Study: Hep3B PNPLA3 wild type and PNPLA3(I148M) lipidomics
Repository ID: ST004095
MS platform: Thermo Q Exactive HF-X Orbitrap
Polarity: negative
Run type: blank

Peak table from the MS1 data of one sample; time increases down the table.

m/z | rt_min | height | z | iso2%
511.4997 | 16.16 | 3.2e4 | - | -
595.4555 | 16.16 | 2.5e4 | - | -
488.8932 | 16.16 | 2.4e4 | - | -
1401.2341 | 16.17 | 5.5e4 | - | -
543.4996 | 16.17 | 5.3e4 | - | -
332.9218 | 16.17 | 3.1e4 | - | -
556.8805 | 16.19 | 3.7e4 | - | -
584.5337 | 16.19 | 3.4e4 | - | -
539.5294 | 16.19 | 2.8e4 | - | -
582.8809 | 16.20 | 5.9e4 | - | -
723.6259 | 16.20 | 3.6e4 | - | -
486.0032 | 16.20 | 3.3e4 | - | -
229.9056 | 16.22 | 6.5e4 | - | -
1511.2274 | 16.22 | 5.5e4 | - | -
1459.2017 | 16.22 | 4.5e4 | 1 | -
565.5203 | 16.22 | 3.7e4 | - | -
526.4929 | 16.22 | 3.6e4 | - | -
591.5828 | 16.23 | 6.2e4 | - | -
720.5901 | 16.23 | 5.4e4 | - | -
302.8311 | 16.23 | 4.4e4 | - | -
296.8931 | 16.23 | 4.4e4 | - | -
604.8719 | 16.23 | 4.3e4 | - | -
226.9111 | 16.23 | 3.2e4 | - | -
805.5705 | 16.25 | 4.9e4 | - | -
531.4087 | 16.25 | 4.2e4 | - | -
1369.1500 | 16.25 | 3.4e4 | - | -
650.8684 | 16.25 | 2.9e4 | - | -
326.9723 | 16.26 | 5.4e4 | - | -
1097.2025 | 16.26 | 4.6e4 | 1 | -
212.9988 | 16.26 | 2.8e4 | - | -
483.4693 | 16.28 | 5.6e4 | - | -
1305.2431 | 16.28 | 4.9e4 | - | -
770.5752 | 16.28 | 4.2e4 | - | -
688.9577 | 16.28 | 3.5e4 | - | -
212.9645 | 16.28 | 3.4e4 | - | -
275.0765 | 16.28 | 3.3e4 | - | -
242.4977 | 16.28 | 3.0e4 | - | -
497.4396 | 16.30 | 2.8e4 | - | -
1018.8407 | 16.30 | 2.8e4 | - | -
508.8760 | 16.31 | 3.0e4 | - | -
271.2282 | 16.31 | 2.6e4 | - | -
718.5747 | 16.31 | 2.6e4 | - | -
274.0878 | 16.31 | 2.5e4 | - | -
815.5646 | 16.31 | 2.4e4 | - | -
209.0040 | 16.31 | 2.2e4 | - | -
540.5083 | 16.32 | 6.5e4 | - | -
827.5983 | 16.32 | 2.8e4 | - | -
328.9037 | 16.32 | 2.7e4 | - | -
471.4041 | 16.32 | 2.7e4 | - | -
599.5287 | 16.34 | 4.9e4 | - | -
795.5881 | 16.34 | 3.2e4 | - | -
297.0592 | 16.34 | 3.1e4 | - | -
1192.2483 | 16.34 | 2.7e4 | - | -
620.4820 | 16.34 | 2.4e4 | - | -
795.6334 | 16.34 | 2.2e4 | - | -
272.8609 | 16.35 | 2.1e4 | - | -
693.6493 | 16.35 | 2.0e4 | - | -
229.1079 | 16.37 | 2.7e4 | - | -
221.1545 | 16.37 | 2.7e4 | - | -
717.6107 | 16.37 | 2.7e4 | - | -
621.5837 | 16.37 | 2.4e4 | - | -
549.4504 | 16.38 | 5.1e4 | - | -
210.9688 | 16.38 | 3.0e4 | - | -
703.5915 | 16.38 | 2.9e4 | - | -
578.5600 | 16.38 | 2.8e4 | - | -
1308.1841 | 16.38 | 2.7e4 | - | -
1402.2327 | 16.38 | 2.6e4 | - | -
691.5565 | 16.38 | 2.6e4 | - | -
1309.1826 | 16.40 | 3.7e4 | - | -
738.5836 | 16.40 | 3.3e4 | - | -
582.5546 | 16.40 | 2.5e4 | - | -
227.9666 | 16.40 | 2.4e4 | - | -
823.6244 | 16.40 | 2.4e4 | - | -
257.1759 | 16.40 | 2.2e4 | - | -
1441.1903 | 16.41 | 3.9e4 | 1 | 62
486.0029 | 16.41 | 3.1e4 | - | -
1652.1759 | 16.41 | 2.8e4 | - | -
216.9807 | 16.41 | 2.5e4 | - | -
663.6664 | 16.41 | 2.4e4 | - | -
1555.1836 | 16.41 | 2.3e4 | - | -
497.4584 | 16.41 | 2.0e4 | - | -
723.5356 | 16.43 | 4.0e4 | - | -
685.5063 | 16.43 | 3.7e4 | - | -
426.4037 | 16.43 | 3.0e4 | - | -
592.4521 | 16.43 | 2.2e4 | - | -
811.5821 | 16.44 | 4.3e4 | - | -
764.6081 | 16.44 | 3.3e4 | - | -
743.1398 | 16.44 | 3.2e4 | - | -
1645.2335 | 16.44 | 2.3e4 | - | -
1000.8294 | 16.44 | 2.0e4 | - | -
1650.1770 | 16.46 | 3.0e4 | - | -
639.5182 | 16.47 | 2.6e4 | - | -
659.4358 | 16.47 | 2.2e4 | - | -
407.1689 | 16.47 | 2.1e4 | - | -
655.6249 | 16.47 | 2.1e4 | - | -
396.8910 | 16.47 | 2.0e4 | - | -
984.8445 | 16.49 | 7.0e4 | 1 | -
1051.8270 | 16.49 | 6.2e4 | 1 | 43
571.4977 | 16.49 | 2.7e4 | - | -
587.5259 | 16.49 | 2.3e4 | - | -
1304.2444 | 16.50 | 3.9e4 | - | -
1189.2514 | 16.52 | 6.4e4 | - | -
1187.2519 | 16.52 | 5.3e4 | - | -
572.5350 | 16.52 | 3.3e4 | - | -
306.9191 | 16.52 | 2.7e4 | - | -
579.5363 | 16.52 | 2.2e4 | - | -
1008.9014 | 16.52 | 2.1e4 | - | -
640.5973 | 16.52 | 2.0e4 | - | -
356.9240 | 16.52 | 2.0e4 | - | -
1501.1560 | 16.54 | 7.3e4 | 1 | 58
1707.1991 | 16.54 | 7.3e4 | 1 | -
845.5991 | 16.54 | 3.5e4 | - | -
1097.8639 | 16.54 | 2.5e4 | - | -
1142.8460 | 16.54 | 2.4e4 | - | -
442.8942 | 16.54 | 2.1e4 | - | -
713.5378 | 16.54 | 2.0e4 | - | -
530.3096 | 16.54 | 1.9e4 | - | -
1704.2029 | 16.55 | 7.4e4 | - | -
687.4672 | 16.55 | 3.6e4 | - | -
1499.1594 | 16.55 | 3.2e4 | - | -
595.4555 | 16.55 | 2.7e4 | - | -
341.0041 | 16.55 | 2.4e4 | - | -
248.8877 | 16.57 | 3.0e4 | - | -
228.9939 | 16.57 | 3.0e4 | - | -
235.0846 | 16.57 | 2.5e4 | - | -
228.9634 | 16.57 | 2.4e4 | - | -
699.6157 | 16.57 | 2.2e4 | - | -
1030.8758 | 16.57 | 2.1e4 | - | -
633.6192 | 16.57 | 1.9e4 | - | -
1709.1914 | 16.58 | 2.8e4 | - | -
601.5256 | 16.58 | 2.7e4 | - | -
716.6173 | 16.58 | 2.6e4 | - | -
215.0921 | 16.58 | 2.2e4 | - | -
675.4414 | 16.60 | 3.1e4 | - | -
1593.2090 | 16.60 | 3.0e4 | - | -
618.8520 | 16.60 | 2.5e4 | - | -
692.8567 | 16.60 | 2.5e4 | - | -
401.0826 | 16.60 | 2.3e4 | - | -
457.3886 | 16.60 | 2.1e4 | - | -
1241.2789 | 16.62 | 3.3e4 | - | -
285.2070 | 16.62 | 2.8e4 | - | -
1504.1582 | 16.62 | 2.7e4 | - | -
1244.2752 | 16.62 | 2.4e4 | - | -
1340.2678 | 16.63 | 4.2e4 | 1 | -
461.1163 | 16.63 | 4.2e4 | - | -
622.6228 | 16.63 | 2.6e4 | - | -
596.5711 | 16.65 | 4.0e4 | - | -
484.9288 | 16.65 | 2.7e4 | - | -
612.5652 | 16.65 | 2.6e4 | - | -
225.0249 | 16.66 | 7.1e4 | - | -
563.4657 | 16.66 | 4.1e4 | - | -
227.0923 | 16.66 | 4.0e4 | - | -
1007.8978 | 16.66 | 3.6e4 | - | -
249.0336 | 16.66 | 3.3e4 | - | -
356.9238 | 16.66 | 3.2e4 | - | -
277.1446 | 16.66 | 2.8e4 | - | -
340.2035 | 16.66 | 2.8e4 | - | -
1098.2028 | 16.66 | 2.7e4 | - | -
471.4041 | 16.66 | 2.6e4 | - | -
761.6049 | 16.66 | 2.6e4 | - | -
241.0563 | 16.68 | 5.4e4 | - | -
1544.2671 | 16.68 | 4.2e4 | - | -
285.0653 | 16.68 | 3.9e4 | - | -
577.4823 | 16.68 | 3.8e4 | - | -
294.9823 | 16.68 | 3.5e4 | - | -
272.0196 | 16.68 | 2.3e4 | - | -
592.4508 | 16.68 | 2.1e4 | - | -
1338.2691 | 16.69 | 5.7e4 | - | -
497.4853 | 16.69 | 4.4e4 | - | -
757.6470 | 16.69 | 4.3e4 | - | -
1453.2610 | 16.69 | 3.7e4 | - | -
1562.1242 | 16.69 | 3.1e4 | - | -
685.5891 | 16.69 | 2.9e4 | - | -
242.4977 | 16.69 | 2.8e4 | - | -
280.8983 | 16.69 | 2.5e4 | - | -
218.9861 | 16.69 | 2.3e4 | - | -
679.5512 | 16.71 | 4.0e4 | - | -
248.8902 | 16.71 | 3.0e4 | - | -
621.5839 | 16.71 | 2.9e4 | - | -
604.8720 | 16.71 | 2.8e4 | - | -
233.1544 | 16.71 | 2.8e4 | - | -
1650.1771 | 16.72 | 4.2e4 | 1 | -
371.0095 | 16.72 | 3.3e4 | - | -
212.9987 | 16.72 | 2.7e4 | - | -
497.4584 | 16.72 | 2.7e4 | - | -
229.1080 | 16.72 | 2.2e4 | - | -
242.9945 | 16.74 | 5.6e4 | - | -
262.9761 | 16.74 | 3.3e4 | - | -
374.9066 | 16.74 | 2.5e4 | - | -
359.0710 | 16.75 | 3.5e4 | - | -
657.4755 | 16.75 | 3.2e4 | - | -
457.3886 | 16.75 | 2.9e4 | - | -
549.4503 | 16.75 | 2.6e4 | - | -
722.5893 | 16.75 | 2.4e4 | - | -
688.9578 | 16.75 | 2.1e4 | - | -
1764.1678 | 16.77 | 4.1e4 | - | -
1708.1981 | 16.77 | 3.3e4 | - | -
688.4699 | 16.77 | 3.2e4 | - | -
825.6328 | 16.77 | 3.1e4 | - | -
627.5587 | 16.77 | 3.1e4 | - | -
707.5827 | 16.77 | 3.1e4 | - | -
1531.2389 | 16.77 | 2.5e4 | - | -
530.8670 | 16.77 | 2.1e4 | - | -
551.5051 | 16.78 | 3.2e4 | - | -
724.5383 | 16.78 | 2.5e4 | - | -
336.9418 | 16.78 | 2.4e4 | - | -
540.9047 | 16.78 | 2.2e4 | - | -
1766.1645 | 16.80 | 4.8e4 | - | -
685.5063 | 16.80 | 4.2e4 | - | -
571.4978 | 16.80 | 2.7e4 | - | -
383.3535 | 16.80 | 2.5e4 | - | -
823.6237 | 16.80 | 2.5e4 | - | -
497.4396 | 16.80 | 2.4e4 | - | -
1059.8907 | 16.81 | 5.4e4 | 1 | -
1401.2320 | 16.81 | 3.0e4 | - | -
675.4406 | 16.81 | 2.5e4 | - | -
695.5044 | 16.81 | 2.1e4 | - | -
239.1289 | 16.81 | 2.0e4 | - | -
738.5835 | 16.83 | 4.0e4 | - | -
569.5154 | 16.83 | 3.9e4 | - | -
845.5977 | 16.83 | 3.5e4 | - | -
1141.8424 | 16.83 | 3.5e4 | - | -
601.5251 | 16.83 | 3.1e4 | - | -
659.4351 | 16.83 | 2.9e4 | - | -
713.5379 | 16.84 | 2.8e4 | - | -
1460.1997 | 16.86 | 3.1e4 | - | -
229.1444 | 16.86 | 2.5e4 | - | -
687.4677 | 16.87 | 3.4e4 | - | -
723.5354 | 16.87 | 3.2e4 | - | -
703.5914 | 16.87 | 2.9e4 | - | -
1341.2664 | 16.87 | 2.8e4 | - | -
758.6461 | 16.87 | 2.4e4 | - | -
839.6190 | 16.89 | 4.0e4 | - | -
285.9087 | 16.89 | 2.8e4 | - | -
1018.8408 | 16.89 | 2.7e4 | - | -
795.5885 | 16.89 | 2.7e4 | - | -
592.4513 | 16.89 | 2.1e4 | - | -
468.8967 | 16.90 | 3.1e4 | - | -
716.6176 | 16.90 | 2.7e4 | - | -
249.0297 | 16.90 | 2.3e4 | - | -
651.5198 | 16.92 | 2.8e4 | - | -
715.5000 | 16.92 | 2.7e4 | - | -
815.5640 | 16.92 | 2.3e4 | - | -
539.5297 | 16.93 | 3.0e4 | - | -
1097.8610 | 16.93 | 2.6e4 | - | -
508.8761 | 16.93 | 2.2e4 | - | -
499.1565 | 16.93 | 2.1e4 | - | -
809.6398 | 16.95 | 5.9e4 | 1 | -
553.5009 | 16.95 | 3.7e4 | - | -
633.6190 | 16.95 | 2.5e4 | - | -
753.5756 | 16.95 | 2.1e4 | - | -
550.8644 | 16.95 | 2.1e4 | - | -
1561.1250 | 16.96 | 3.4e4 | - | -
563.5036 | 16.96 | 2.3e4 | - | -
619.5272 | 16.96 | 2.2e4 | - | -
233.1543 | 16.96 | 1.9e4 | - | -
591.4486 | 16.98 | 5.5e4 | - | -
212.9645 | 16.98 | 3.1e4 | - | -
1503.1569 | 16.99 | 3.8e4 | 1 | -
274.0879 | 16.99 | 2.5e4 | - | -
620.4826 | 16.99 | 2.5e4 | - | -
369.3374 | 16.99 | 2.3e4 | - | -
1652.1754 | 17.01 | 4.1e4 | - | -
1440.1939 | 17.01 | 3.9e4 | - | -
717.6108 | 17.01 | 2.8e4 | - | -
1532.2415 | 17.01 | 2.6e4 | - | -
635.5996 | 17.01 | 2.3e4 | - | -
227.9667 | 17.02 | 2.9e4 | - | -
572.5350 | 17.02 | 2.6e4 | - | -
462.3225 | 17.02 | 2.5e4 | - | -
285.2073 | 17.02 | 2.4e4 | - | -
1459.1999 | 17.02 | 2.4e4 | - | -
1045.8618 | 17.04 | 2.4e4 | - | -
582.5546 | 17.04 | 2.3e4 | - | -
215.0922 | 17.04 | 2.2e4 | - | -
1653.1747 | 17.05 | 3.5e4 | - | -
649.6153 | 17.05 | 2.5e4 | - | -
297.0472 | 17.07 | 6.9e4 | - | -
1501.1567 | 17.07 | 6.5e4 | - | -
240.0586 | 17.07 | 6.4e4 | - | -
225.0249 | 17.07 | 5.9e4 | - | -
1337.2687 | 17.07 | 4.9e4 | 1 | -
550.5284 | 17.07 | 3.6e4 | - | -
226.9110 | 17.07 | 3.4e4 | - | -
727.6001 | 17.07 | 3.0e4 | - | -
239.9027 | 17.07 | 2.4e4 | - | -
277.1446 | 17.07 | 2.2e4 | - | -
587.4716 | 17.07 | 2.2e4 | - | -
364.8805 | 17.07 | 2.1e4 | - | -
498.9171 | 17.07 | 2.1e4 | - | -
718.8565 | 17.07 | 2.1e4 | - | -
1607.3724 | 17.08 | 6.3e4 | - | -
1397.2342 | 17.08 | 6.1e4 | - | -
241.0563 | 17.08 | 5.0e4 | - | -
302.8304 | 17.08 | 3.7e4 | - | -
578.5601 | 17.08 | 3.0e4 | - | -
536.5128 | 17.10 | 4.5e4 | - | -
581.1382 | 17.10 | 3.2e4 | - | -
371.0097 | 17.10 | 3.0e4 | - | -
537.4898 | 17.10 | 2.6e4 | - | -
600.5662 | 17.10 | 2.5e4 | - | -
271.2280 | 17.11 | 3.3e4 | - | -
404.9296 | 17.11 | 3.0e4 | - | -
302.8330 | 17.11 | 2.6e4 | - | -
607.5682 | 17.13 | 2.7e4 | - | -
442.8940 | 17.13 | 2.0e4 | - | -
330.0364 | 17.13 | 2.0e4 | - | -
1648.2330 | 17.14 | 3.9e4 | - | -
1643.2340 | 17.14 | 3.8e4 | 1 | -
593.5520 | 17.14 | 3.6e4 | - | -
679.5510 | 17.14 | 3.6e4 | - | -
402.9849 | 17.14 | 3.5e4 | - | -
426.4038 | 17.14 | 2.9e4 | - | -
231.9853 | 17.14 | 2.1e4 | - | -
299.2591 | 17.14 | 2.1e4 | - | -
297.0592 | 17.16 | 3.6e4 | - | -
823.6231 | 17.16 | 2.6e4 | - | -
226.9847 | 17.16 | 2.6e4 | - | -
567.5609 | 17.16 | 2.6e4 | - | -
703.5897 | 17.16 | 2.5e4 | - | -
1592.2070 | 17.17 | 6.3e4 | - | -
1503.1551 | 17.17 | 4.4e4 | - | -
845.5978 | 17.17 | 3.2e4 | - | -
1018.8406 | 17.17 | 3.1e4 | - | -
657.4752 | 17.17 | 2.8e4 | - | -
815.5640 | 17.17 | 2.7e4 | - | -
591.5351 | 17.17 | 2.5e4 | - | -
538.9596 | 17.17 | 2.4e4 | - | -
595.5926 | 17.17 | 2.1e4 | - | -
1590.2078 | 17.19 | 5.0e4 | - | -
1703.1994 | 17.19 | 4.6e4 | - | -
840.6215 | 17.19 | 3.1e4 | - | -
514.4546 | 17.19 | 2.3e4 | - | -
1500.1575 | 17.21 | 5.3e4 | - | -
1708.1995 | 17.21 | 3.2e4 | - | -
764.6090 | 17.21 | 3.2e4 | - | -
795.5882 | 17.21 | 2.7e4 | - | -
608.8923 | 17.21 | 2.2e4 | - | -
300.9198 | 17.21 | 2.2e4 | - | -
1097.8612 | 17.21 | 2.1e4 | - | -
1593.2056 | 17.22 | 4.5e4 | 1 | -
727.6475 | 17.22 | 4.5e4 | - | -
506.9820 | 17.22 | 3.3e4 | - | -
333.0958 | 17.22 | 2.1e4 | - | -
749.7141 | 17.24 | 4.4e4 | 1 | -
796.5912 | 17.24 | 2.2e4 | - | -
732.6239 | 17.25 | 3.0e4 | - | -
1499.1571 | 17.27 | 4.3e4 | - | -
1045.8589 | 17.27 | 3.1e4 | - | -
1044.8569 | 17.27 | 2.9e4 | - | -
716.6163 | 17.27 | 2.6e4 | - | -
597.5463 | 17.27 | 2.6e4 | - | -
1439.1912 | 17.27 | 2.5e4 | - | -
689.4637 | 17.27 | 2.3e4 | - | -
537.4901 | 17.27 | 2.2e4 | - | -
637.6154 | 17.27 | 2.0e4 | - | -
600.5655 | 17.27 | 2.0e4 | - | -
215.0045 | 17.28 | 2.9e4 | - | -
294.1794 | 17.28 | 2.7e4 | - | -
812.5862 | 17.28 | 2.6e4 | - | -
1689.3858 | 17.28 | 2.2e4 | - | -
770.5742 | 17.30 | 3.1e4 | - | -
723.5357 | 17.30 | 2.7e4 | - | -
384.9211 | 17.30 | 2.4e4 | - | -
692.8560 | 17.30 | 2.4e4 | - | -
685.5062 | 17.31 | 4.3e4 | - | -
1529.2409 | 17.31 | 3.8e4 | - | -
1400.2335 | 17.31 | 3.4e4 | - | -
718.5752 | 17.31 | 2.9e4 | - | -
468.8968 | 17.31 | 2.8e4 | - | -
1443.1900 | 17.31 | 2.6e4 | - | -
629.4435 | 17.31 | 2.3e4 | - | -
218.9861 | 17.31 | 2.2e4 | - | -
1854.2162 | 17.31 | 2.1e4 | 1 | -
239.1287 | 17.31 | 2.1e4 | - | -
1531.2399 | 17.33 | 7.4e4 | 1 | 52
1645.2338 | 17.33 | 6.9e4 | 1 | 72
1504.1548 | 17.33 | 2.9e4 | - | -
1584.2672 | 17.33 | 2.7e4 | - | -
1470.2739 | 17.33 | 2.4e4 | 1 | -
204.0410 | 17.33 | 2.0e4 | - | -
1586.2652 | 17.35 | 3.6e4 | 1 | -
715.4999 | 17.35 | 2.7e4 | - | -
436.9494 | 17.35 | 2.7e4 | - | -
484.9291 | 17.35 | 2.5e4 | - | -
1795.2493 | 17.35 | 2.4e4 | - | -
652.6331 | 17.35 | 2.4e4 | - | -
280.8982 | 17.35 | 2.4e4 | - | -
407.1684 | 17.35 | 2.3e4 | - | -
839.6186 | 17.36 | 5.1e4 | - | -
687.4671 | 17.36 | 4.6e4 | - | -
1856.2141 | 17.36 | 3.8e4 | - | -
795.6344 | 17.36 | 2.9e4 | - | -
647.5592 | 17.36 | 2.2e4 | - | -
667.6247 | 17.37 | 3.7e4 | - | -
228.9938 | 17.37 | 3.3e4 | - | -
1741.2230 | 17.37 | 3.2e4 | - | -
230.9859 | 17.37 | 2.9e4 | - | -
1007.8967 | 17.37 | 2.8e4 | - | -
572.9243 | 17.37 | 2.2e4 | - | -
